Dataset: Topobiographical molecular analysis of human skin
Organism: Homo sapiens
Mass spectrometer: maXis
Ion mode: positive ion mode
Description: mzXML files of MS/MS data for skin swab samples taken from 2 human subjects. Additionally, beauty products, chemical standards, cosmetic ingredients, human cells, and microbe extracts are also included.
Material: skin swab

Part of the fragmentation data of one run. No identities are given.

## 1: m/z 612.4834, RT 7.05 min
```
- '609.4402','100'
- '609.9395','91'
- '395.3687','57'
- '610.4446','41'
- '600.9247','41'
- '610.9389','28'
- '133.0845','25'
- '396.3725','20'
- '516.3227','18'
- '289.1677','17'
- '227.1269','16'
- '601.4264','15'
- '155.1018','14'
- '365.7437','14'
```

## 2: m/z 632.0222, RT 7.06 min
```
- '629.2351','100'
- '630.2398','34'
- '261.1105','20'
- '409.1235','19'
- '507.1977','10'
- '262.1109','9'
- '410.1306','9'
- '337.0970','7'
- '243.1102','7'
- '287.0890','6'
- '321.1224','5'
- '189.0090','5'
- '628.4917','5'
- '443.3500','5'
```

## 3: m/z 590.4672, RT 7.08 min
```
- '587.4256','100'
- '587.9250','81'
- '588.4299','79'
- '578.9082','34'
- '581.3956','26'
- '411.3615','23'
- '337.1029','20'
- '588.9180','17'
- '243.1487','16'
- '587.9726','16'
- '414.3630','15'
- '570.4044','14'
- '484.3165','13'
- '579.4117','13'
```

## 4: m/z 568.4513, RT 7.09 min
```
- '565.4106','100'
- '565.9125','73'
- '566.4128','43'
- '557.3967','34'
- '559.8754','33'
- '208.1400','32'
- '133.0856','29'
- '556.8895','29'
- '558.4048','18'
- '559.3752','17'
- '557.9005','17'
- '251.1231','16'
- '177.1136','15'
- '377.2122','15'
```

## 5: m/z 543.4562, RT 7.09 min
```
- '534.8818','100'
- '537.3646','66'
- '535.3874','51'
- '537.8607','42'
- '133.0866','29'
- '329.2980','16'
- '535.8929','15'
- '428.2556','15'
- '436.7718','15'
- '177.1119','14'
- '439.7476','14'
- '289.1635','14'
- '175.0980','12'
- '338.1065','12'
```

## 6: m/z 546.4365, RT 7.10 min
```
- '543.3970','100'
- '543.9007','93'
- '534.8845','46'
- '535.3865','38'
- '537.8625','26'
- '133.0852','24'
- '337.1046','23'
- '544.4030','20'
- '537.3621','20'
- '177.1124','17'
- '333.1876','13'
- '544.8975','13'
- '535.8845','13'
- '221.1355','9'
```

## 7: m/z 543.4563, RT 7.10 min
```
- '534.8849','100'
- '535.3853','51'
- '535.8856','30'
- '537.3614','27'
- '537.8609','19'
- '177.1091','14'
- '337.1047','13'
- '133.0848','12'
- '540.4463','12'
- '309.1840','10'
- '377.2143','9'
- '526.3746','8'
- '413.2790','7'
- '535.4575','7'
```

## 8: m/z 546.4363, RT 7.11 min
```
- '543.3984','100'
- '543.9008','83'
- '337.0994','40'
- '535.3821','37'
- '534.8815','35'
- '544.3977','35'
- '537.3626','22'
- '538.3587','20'
- '544.9086','17'
- '535.8893','13'
- '133.0850','13'
- '526.3672','12'
- '537.8593','11'
- '233.0770','11'
```

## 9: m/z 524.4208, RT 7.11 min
```
- '521.8846','100'
- '521.3845','81'
- '513.3734','62'
- '512.8704','37'
- '515.3497','33'
- '513.8712','32'
- '522.3888','30'
- '515.8479','27'
- '133.0846','18'
- '516.3509','16'
- '243.1579','13'
- '417.2406','12'
- '522.8887','11'
- '177.1110','8'
```

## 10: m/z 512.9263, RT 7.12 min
```
- '406.2418','100'
- '177.1105','91'
- '414.7697','63'
- '417.2410','63'
- '327.7618','56'
- '504.8527','53'
- '320.1896','50'
- '239.1534','48'
- '510.3217','48'
- '133.0872','45'
- '511.2887','41'
- '488.3270','40'
- '102.0659','39'
- '352.2461','38'
```

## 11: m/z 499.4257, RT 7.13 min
```
- '490.8572','100'
- '491.3589','61'
- '493.3372','36'
- '491.8576','22'
- '493.8372','18'
- '494.3413','17'
- '133.0849','16'
- '251.0806','8'
- '384.2354','8'
- '276.1547','7'
- '285.2780','7'
- '131.0702','6'
- '289.1541','6'
- '497.3635','6'
```

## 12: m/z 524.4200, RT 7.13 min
```
- '521.3854','100'
- '521.8826','57'
- '512.8730','51'
- '513.3721','40'
- '522.3840','40'
- '515.3491','34'
- '515.8477','21'
- '133.0865','21'
- '513.8759','18'
- '522.8871','14'
- '515.3953','13'
- '415.2645','12'
- '177.1067','11'
- '417.2333','10'
```

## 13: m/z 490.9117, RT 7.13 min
```
- '384.2350','100'
- '392.7464','86'
- '395.2252','62'
- '482.3527','58'
- '177.1164','56'
- '377.2113','55'
- '133.0860','53'
- '308.2290','52'
- '384.7409','51'
- '393.2437','51'
- '482.8423','49'
- '449.3173','41'
- '265.1674','38'
- '298.1655','38'
```

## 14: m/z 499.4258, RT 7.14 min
```
- '490.8588','100'
- '491.3589','50'
- '493.3341','33'
- '493.8381','22'
- '491.8603','21'
- '133.0879','17'
- '494.3377','11'
- '392.7451','10'
- '482.3482','8'
- '395.2261','7'
- '177.1118','6'
- '492.3586','6'
- '146.0948','5'
- '393.7468','5'
```

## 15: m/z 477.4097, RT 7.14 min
```
- '468.8448','100'
- '469.3463','66'
- '471.3217','63'
- '471.8228','47'
- '362.7195','23'
- '370.7323','16'
- '469.8446','16'
- '373.2157','15'
- '362.2220','11'
- '133.0858','11'
- '102.0691','8'
- '470.3516','8'
- '221.1348','8'
- '295.6936','7'
```

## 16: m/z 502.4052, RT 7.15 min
```
- '499.8727','100'
- '499.3696','97'
- '493.3364','82'
- '490.8599','77'
- '491.3615','62'
- '500.3748','32'
- '133.0856','32'
- '493.8358','31'
- '482.3436','28'
- '491.8563','28'
- '329.3070','23'
- '384.2320','22'
- '177.1120','21'
- '393.2558','20'
```

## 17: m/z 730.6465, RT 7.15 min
```
- '289.2338','100'
- '713.5454','97'
- '173.1532','92'
- '231.1938','49'
- '714.5475','40'
- '525.3793','35'
- '233.1772','31'
- '677.4534','29'
- '175.1335','28'
- '347.2747','26'
- '115.0761','24'
- '508.3841','23'
- '199.1381','22'
- '387.2524','22'
```

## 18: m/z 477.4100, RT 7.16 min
```
- '468.8451','100'
- '469.3464','48'
- '471.3244','47'
- '469.8470','24'
- '471.8234','16'
- '373.2143','13'
- '177.1126','10'
- '362.7290','9'
- '472.3285','9'
- '370.7374','8'
- '371.2458','8'
- '362.2251','8'
- '133.0863','7'
- '295.6898','6'
```

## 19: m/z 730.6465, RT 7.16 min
```
- '173.1527','100'
- '231.1972','68'
- '713.5411','53'
- '289.2360','27'
- '714.5419','26'
- '115.1109','24'
- '175.1330','24'
- '291.2174','24'
- '677.4674','22'
- '728.0144','20'
- '727.4953','20'
- '715.5534','19'
- '174.1587','18'
- '232.2033','17'
```

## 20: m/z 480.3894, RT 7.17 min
```
- '471.3199','100'
- '469.3425','73'
- '471.8228','70'
- '468.8499','65'
- '477.3582','61'
- '477.8596','53'
- '133.0847','39'
- '370.7378','31'
- '232.1276','25'
- '285.2791','22'
- '469.8488','21'
- '472.3254','20'
- '373.2136','19'
- '472.8304','19'
```

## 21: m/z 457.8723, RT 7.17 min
```
- '449.3091','100'
- '446.8324','66'
- '449.8116','61'
- '447.3316','38'
- '450.3131','26'
- '455.3451','26'
- '456.3459','19'
- '133.0847','17'
- '340.2103','17'
- '447.8311','17'
- '455.8460','16'
- '351.7028','11'
- '448.3357','11'
- '351.2025','10'
```

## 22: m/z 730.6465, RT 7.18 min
```
- '173.1535','100'
- '713.5407','73'
- '115.1107','60'
- '231.1949','55'
- '289.2343','34'
- '714.5410','24'
- '483.3561','19'
- '347.2803','18'
- '716.5474','15'
- '407.2936','15'
- '233.1791','13'
- '249.2018','13'
- '174.1597','13'
- '478.7365','13'
```

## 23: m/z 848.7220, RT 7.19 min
```
- '831.5996','100'
- '832.6041','52'
- '133.0836','49'
- '177.1116','45'
- '131.0689','26'
- '221.1384','24'
- '309.1920','22'
- '329.3011','20'
- '353.2158','18'
- '161.1250','17'
- '441.2706','17'
- '778.7906','17'
- '337.1033','16'
- '631.2336','16'
```

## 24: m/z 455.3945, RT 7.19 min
```
- '446.8325','100'
- '447.3335','83'
- '449.3108','52'
- '447.8301','31'
- '133.0865','26'
- '340.2075','26'
- '351.1998','25'
- '435.3647','22'
- '276.1590','21'
- '254.1414','15'
- '438.3223','13'
- '446.9899','12'
- '448.3320','12'
- '449.8131','12'
```

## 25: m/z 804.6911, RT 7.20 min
```
- '787.5754','100'
- '788.5814','49'
- '133.0843','40'
- '177.1139','32'
- '311.1873','32'
- '591.3618','31'
- '789.5764','27'
- '285.2763','26'
- '329.2962','21'
- '309.1896','19'
- '365.1385','19'
- '286.2740','18'
- '142.1613','16'
- '314.9459','16'
```

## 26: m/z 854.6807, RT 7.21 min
```
- '850.6362','100'
- '851.6282','77'
- '155.1067','43'
- '562.3744','42'
- '851.7302','40'
- '95.0870','38'
- '223.0582','38'
- '337.1067','38'
- '587.5444','38'
- '519.1816','37'
- '607.8368','37'
- '727.5085','37'
- '195.1156','35'
- '274.0648','35'
```

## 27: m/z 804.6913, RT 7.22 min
```
- '787.5779','100'
- '788.5831','45'
- '133.0854','27'
- '177.1108','24'
- '221.1392','21'
- '397.2449','20'
- '285.2798','13'
- '265.1605','12'
- '353.2185','11'
- '790.5812','11'
- '329.3019','10'
- '127.1524','10'
- '476.2249','10'
- '239.1379','8'
```

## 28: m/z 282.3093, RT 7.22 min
```
- '265.2523','100'
- '247.2404','57'
- '177.1626','37'
- '114.0917','34'
- '100.0751','32'
- '243.2314','32'
- '248.2483','28'
- '107.0833','26'
- '121.0999','26'
- '95.0843','24'
- '135.1166','24'
- '212.1997','24'
- '165.1641','23'
- '123.1146','20'
```

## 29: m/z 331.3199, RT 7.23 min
```
- '149.0591','100'
- '105.0332','42'
- '150.0617','18'
- '313.2726','12'
- '106.0325','7'
- '123.1181','7'
- '239.2366','6'
- '151.0651','6'
- '177.1586','4'
- '212.1343','4'
- '96.0880','4'
- '151.0968','4'
- '294.8342','4'
- '301.2009','4'
```

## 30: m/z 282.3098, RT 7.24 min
```
- '265.2534','100'
- '247.2420','78'
- '142.1214','41'
- '114.0906','40'
- '135.1159','37'
- '243.2317','29'
- '195.1730','28'
- '107.0845','27'
- '139.1105','25'
- '100.0751','24'
- '111.1157','24'
- '184.1714','22'
- '77.9028','19'
- '111.0812','18'
```

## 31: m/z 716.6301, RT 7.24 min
```
- '699.5225','100'
- '700.5272','35'
- '701.5325','29'
- '133.0835','22'
- '285.2791','20'
- '173.1513','17'
- '221.1432','16'
- '329.3024','15'
- '330.3137','12'
- '397.2411','12'
- '177.1127','12'
- '417.3548','11'
- '231.1971','10'
- '441.2641','10'
```

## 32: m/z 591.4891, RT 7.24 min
```
- '411.3617','100'
- '412.3643','37'
- '429.3716','13'
- '413.3712','8'
- '430.3741','7'
- '147.1203','4'
- '105.0711','4'
- '107.0493','4'
- '589.4419','4'
- '145.0968','3'
```

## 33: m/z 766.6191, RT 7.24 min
```
- '762.5861','100'
- '449.2953','82'
- '449.3250','67'
- '452.7075','65'
- '763.6069','63'
- '722.3320','59'
- '606.7686','55'
- '228.1286','51'
- '556.3508','51'
- '593.4384','51'
- '221.1381','49'
- '585.3872','49'
- '347.2496','47'
- '454.0071','47'
```

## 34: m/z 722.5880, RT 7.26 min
```
- '719.5706','100'
- '718.5565','88'
- '337.0993','68'
- '702.5203','65'
- '115.1094','62'
- '720.5480','54'
- '477.1495','40'
- '330.7379','38'
- '721.0394','38'
- '718.7010','37'
- '660.4675','35'
- '663.4685','35'
- '333.1721','34'
- '377.3281','34'
```

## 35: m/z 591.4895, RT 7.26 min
```
- '411.3619','100'
- '412.3650','39'
- '430.3819','11'
- '413.3698','10'
- '107.0865','9'
- '365.1292','8'
- '429.3761','8'
- '157.0988','8'
- '251.1234','8'
- '186.1074','7'
- '145.0932','6'
- '251.1466','6'
- '132.0913','6'
- '105.0683','5'
```

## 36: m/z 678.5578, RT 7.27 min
```
- '365.1357','100'
- '337.1044','52'
- '366.1384','31'
- '338.1083','16'
- '675.5333','6'
- '674.5349','4'
```

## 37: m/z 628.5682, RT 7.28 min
```
- '611.4716','100'
- '612.4794','50'
- '133.0861','38'
- '415.2493','28'
- '329.3040','26'
- '613.4796','20'
- '265.1648','19'
- '285.2788','17'
- '197.2269','14'
- '221.1389','13'
- '117.0919','12'
- '391.3423','12'
- '479.3887','11'
- '626.5312','11'
```

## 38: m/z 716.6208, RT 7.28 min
```
- '699.5179','100'
- '285.2775','54'
- '177.1145','38'
- '700.5179','38'
- '146.1070','29'
- '337.1759','28'
- '274.0120','26'
- '374.3370','26'
- '657.5310','25'
- '666.4214','25'
- '223.1323','24'
- '231.1988','24'
- '366.1398','24'
- '441.2743','24'
```

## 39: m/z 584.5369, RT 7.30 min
```
- '567.4489','100'
- '568.4495','52'
- '371.2264','26'
- '329.3033','25'
- '221.1373','17'
- '177.1108','12'
- '285.2790','11'
- '241.2599','8'
- '219.1175','8'
- '270.2763','8'
- '569.4509','7'
- '111.1139','6'
- '309.1911','6'
- '372.2293','6'
```

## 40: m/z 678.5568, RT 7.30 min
```
- '365.1352','100'
- '337.1042','78'
- '366.1385','39'
- '338.1071','19'
- '367.1386','4'
- '675.4774','3'
- '451.3717','3'
```

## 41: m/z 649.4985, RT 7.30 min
```
- '337.1030','100'
- '338.1075','19'
- '557.0122','3'
- '109.0654','3'
- '339.1125','3'
- '319.3966','3'
- '379.2616','3'
```

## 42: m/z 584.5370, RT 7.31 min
```
- '567.4468','100'
- '568.4490','40'
- '371.2268','17'
- '177.1099','14'
- '285.2777','14'
- '133.0860','13'
- '329.3044','12'
- '569.4518','11'
- '221.1388','8'
- '479.3947','6'
- '327.1984','6'
- '265.1660','6'
- '372.2307','5'
- '309.1892','5'
```

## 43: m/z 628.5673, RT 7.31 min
```
- '611.4731','100'
- '612.4749','52'
- '415.2537','18'
- '133.0850','16'
- '329.3062','16'
- '177.1149','13'
- '353.2178','12'
- '221.1376','11'
- '613.4797','11'
- '285.2775','11'
- '265.1654','10'
- '327.1985','9'
- '117.0885','8'
- '567.4473','7'
```

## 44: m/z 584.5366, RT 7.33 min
```
- '567.4462','100'
- '568.4490','30'
- '371.2258','16'
- '329.3086','12'
- '569.4539','11'
- '177.1110','10'
- '241.2519','10'
- '285.2795','9'
- '221.1360','7'
- '523.4205','7'
- '133.0864','6'
- '479.3946','5'
- '265.1629','5'
- '524.4186','5'
```

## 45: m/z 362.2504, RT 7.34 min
```
- '163.0743','100'
- '105.0326','52'
- '250.0855','46'
- '232.0753','28'
- '204.0811','19'
- '203.0708','17'
- '177.0694','10'
- '164.0785','8'
- '176.0614','8'
- '337.2025','6'
- '251.0915','6'
- '233.0813','5'
- '243.0983','5'
- '202.0649','5'
```

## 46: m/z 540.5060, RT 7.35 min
```
- '523.4197','100'
- '524.4229','30'
- '327.2010','16'
- '133.0863','14'
- '177.1115','14'
- '285.2779','10'
- '221.1362','9'
- '329.3043','9'
- '525.4223','6'
- '435.3678','5'
- '265.1655','4'
- '330.3090','4'
- '197.2234','3'
- '328.2028','3'
```

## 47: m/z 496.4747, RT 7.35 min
```
- '479.3944','100'
- '480.3960','33'
- '283.1745','24'
- '133.0849','12'
- '177.1098','12'
- '285.2782','8'
- '329.3054','8'
- '221.1402','7'
- '481.3978','6'
- '284.1755','4'
- '286.2830','4'
- '265.1629','4'
- '241.2528','4'
- '391.3375','3'
```

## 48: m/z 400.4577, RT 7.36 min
```
- '382.4034','100'
- '383.4080','45'
- '364.3965','16'
- '352.3844','10'
- '194.9435','9'
- '365.3103','8'
- '241.1993','8'
- '301.2873','8'
- '365.3917','8'
- '97.1002','8'
- '205.1874','8'
- '363.8677','8'
- '177.0448','7'
- '107.0854','7'
```

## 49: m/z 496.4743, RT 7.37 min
```
- '479.3938','100'
- '480.3974','23'
- '283.1753','20'
- '177.1116','13'
- '133.0853','12'
- '285.2769','11'
- '329.3040','6'
- '481.3974','6'
- '195.1216','5'
- '221.1366','5'
- '435.3650','4'
- '241.2521','3'
- '284.1776','3'
- '286.2814','3'
```

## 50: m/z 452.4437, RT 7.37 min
```
- '435.3674','100'
- '133.0846','26'
- '436.3711','25'
- '239.1496','22'
- '285.2789','9'
- '437.3746','9'
- '177.1124','7'
- '221.1393','6'
- '240.1504','4'
- '391.3339','3'
- '134.0872','3'
```

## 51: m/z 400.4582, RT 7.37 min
```
- '382.4042','100'
- '383.4053','30'
- '364.3896','17'
- '338.3730','11'
- '384.4135','9'
- '398.4105','8'
- '398.2926','7'
- '209.1507','7'
- '390.2629','7'
- '157.0988','7'
- '310.0290','6'
- '325.2217','6'
- '254.2185','6'
- '352.3930','6'
```

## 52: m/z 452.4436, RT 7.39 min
```
- '435.3687','100'
- '436.3711','30'
- '239.1481','28'
- '133.0858','25'
- '437.3735','7'
- '177.1114','7'
- '285.2767','5'
- '151.0961','4'
- '221.1367','4'
- '240.1539','3'
- '286.2801','3'
- '329.3055','3'
- '241.2507','3'
```

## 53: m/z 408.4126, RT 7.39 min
```
- '391.3407','100'
- '195.1220','39'
- '392.3461','24'
- '133.0852','14'
- '177.1122','6'
- '285.2770','5'
- '393.3431','4'
- '196.1262','4'
```

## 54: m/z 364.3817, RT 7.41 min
```
- '151.0959','100'
- '347.3148','61'
- '133.0854','24'
- '348.3183','9'
- '152.1001','9'
- '107.0674','8'
- '243.1019','7'
- '197.2259','6'
- '111.1139','5'
- '241.2552','4'
- '282.0478','4'
- '89.0631','4'
- '141.1603','4'
- '172.9551','4'
```

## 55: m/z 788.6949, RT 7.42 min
```
- '231.1950','100'
- '173.1540','93'
- '232.1999','61'
- '771.5798','46'
- '174.1544','39'
- '289.2389','35'
- '115.1101','32'
- '772.5726','24'
- '117.0889','22'
- '159.1364','22'
- '233.1760','21'
- '347.2791','19'
- '348.2791','18'
- '291.2143','18'
```

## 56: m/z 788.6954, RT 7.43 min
```
- '173.1531','100'
- '231.1944','83'
- '771.5728','27'
- '289.2376','24'
- '115.1113','23'
- '772.5915','16'
- '347.2706','15'
- '337.0998','15'
- '249.2030','13'
- '232.1961','13'
- '227.1296','12'
- '117.0916','11'
- '174.1543','11'
- '405.3235','10'
```

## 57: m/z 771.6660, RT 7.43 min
```
- '173.1526','100'
- '231.1943','42'
- '115.1121','37'
- '175.1317','26'
- '289.2380','21'
- '232.1951','14'
- '116.1127','11'
- '337.1085','10'
- '174.1640','10'
- '117.0903','10'
- '249.2028','9'
- '290.2356','9'
- '338.1038','7'
- '348.2790','7'
```

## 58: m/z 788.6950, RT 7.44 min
```
- '173.1542','100'
- '231.1949','61'
- '771.5845','29'
- '115.1123','23'
- '289.2368','22'
- '175.1329','18'
- '174.1522','17'
- '347.2774','16'
- '772.5864','10'
- '291.2167','10'
- '773.5798','10'
- '405.3227','9'
- '463.3677','8'
- '671.4298','8'
```

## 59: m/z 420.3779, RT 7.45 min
```
- '171.1376','100'
- '172.1423','20'
- '337.1034','10'
- '377.3279','5'
- '403.2974','4'
- '119.0893','4'
- '129.0945','3'
- '220.1398','3'
- '333.2155','3'
- '339.2966','3'
- '400.9275','3'
- '127.1523','3'
- '166.0800','3'
- '128.1159','3'
```

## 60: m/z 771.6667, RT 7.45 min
```
- '173.1528','100'
- '231.1930','29'
- '115.1108','26'
- '289.2357','17'
- '117.0895','17'
- '347.2809','12'
- '337.1013','10'
- '232.2004','10'
- '233.1710','9'
- '290.2377','9'
- '175.1298','8'
- '367.2633','7'
- '159.1380','7'
- '769.4301','7'
```
